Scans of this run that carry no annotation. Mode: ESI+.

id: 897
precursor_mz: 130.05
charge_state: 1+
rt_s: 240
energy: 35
peaks:
  - {m_z: 129.81, abundance: 1000}
  - {m_z: 83.84, abundance: 342}
  - {m_z: 101.86, abundance: 11}
  - {m_z: 112.94, abundance: 6}
  - {m_z: 111.88, abundance: 6}

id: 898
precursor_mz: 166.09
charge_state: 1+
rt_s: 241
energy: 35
peaks:
  - {m_z: 119.88, abundance: 1000}
  - {m_z: 165.92, abundance: 163}
  - {m_z: 148.88, abundance: 49}
  - {m_z: 147.94, abundance: 16}

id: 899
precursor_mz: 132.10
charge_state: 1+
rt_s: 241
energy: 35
peaks:
  - {m_z: 85.87, abundance: 1000}
  - {m_z: 131.92, abundance: 94}
  - {m_z: 113.82, abundance: 10}

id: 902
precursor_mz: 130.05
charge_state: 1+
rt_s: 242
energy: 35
peaks:
  - {m_z: 129.86, abundance: 1000}
  - {m_z: 83.80, abundance: 328}
  - {m_z: 101.98, abundance: 9}
  - {m_z: 111.90, abundance: 7}
  - {m_z: 113.03, abundance: 6}

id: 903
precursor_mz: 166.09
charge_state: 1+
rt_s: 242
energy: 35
peaks:
  - {m_z: 119.87, abundance: 1000}
  - {m_z: 165.96, abundance: 155}
  - {m_z: 148.92, abundance: 43}
  - {m_z: 147.90, abundance: 16}

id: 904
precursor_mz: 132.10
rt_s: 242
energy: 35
peaks:
  - {m_z: 85.84, abundance: 1000}
  - {m_z: 131.86, abundance: 99}
  - {m_z: 113.82, abundance: 11}

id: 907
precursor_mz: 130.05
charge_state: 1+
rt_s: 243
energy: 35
peaks:
  - {m_z: 129.86, abundance: 1000}
  - {m_z: 83.81, abundance: 332}
  - {m_z: 101.96, abundance: 11}
  - {m_z: 111.89, abundance: 6}
  - {m_z: 112.99, abundance: 5}

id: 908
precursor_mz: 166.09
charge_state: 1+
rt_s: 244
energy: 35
peaks:
  - {m_z: 119.86, abundance: 1000}
  - {m_z: 165.92, abundance: 157}
  - {m_z: 148.86, abundance: 43}
  - {m_z: 147.87, abundance: 14}

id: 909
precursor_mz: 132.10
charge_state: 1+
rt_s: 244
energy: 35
peaks:
  - {m_z: 85.81, abundance: 1000}
  - {m_z: 131.85, abundance: 87}
  - {m_z: 113.77, abundance: 12}

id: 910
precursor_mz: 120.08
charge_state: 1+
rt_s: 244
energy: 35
peaks:
  - {m_z: 119.83, abundance: 1000}
  - {m_z: 101.90, abundance: 82}
  - {m_z: 73.82, abundance: 69}
  - {m_z: 103.05, abundance: 1}

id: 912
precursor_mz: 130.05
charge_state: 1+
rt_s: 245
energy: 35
peaks:
  - {m_z: 129.84, abundance: 1000}
  - {m_z: 83.79, abundance: 322}
  - {m_z: 101.89, abundance: 11}
  - {m_z: 111.93, abundance: 5}

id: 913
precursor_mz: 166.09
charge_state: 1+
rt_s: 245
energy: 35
peaks:
  - {m_z: 119.86, abundance: 1000}
  - {m_z: 165.95, abundance: 161}
  - {m_z: 148.87, abundance: 45}
  - {m_z: 148.02, abundance: 15}

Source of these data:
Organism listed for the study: Solanum lycopersicum
Mass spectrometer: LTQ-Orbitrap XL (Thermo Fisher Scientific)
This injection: dev stage: stage 4 fruit; tissue: fruit; isolate: KTP001; organism: Solanum lycopersicum
Project: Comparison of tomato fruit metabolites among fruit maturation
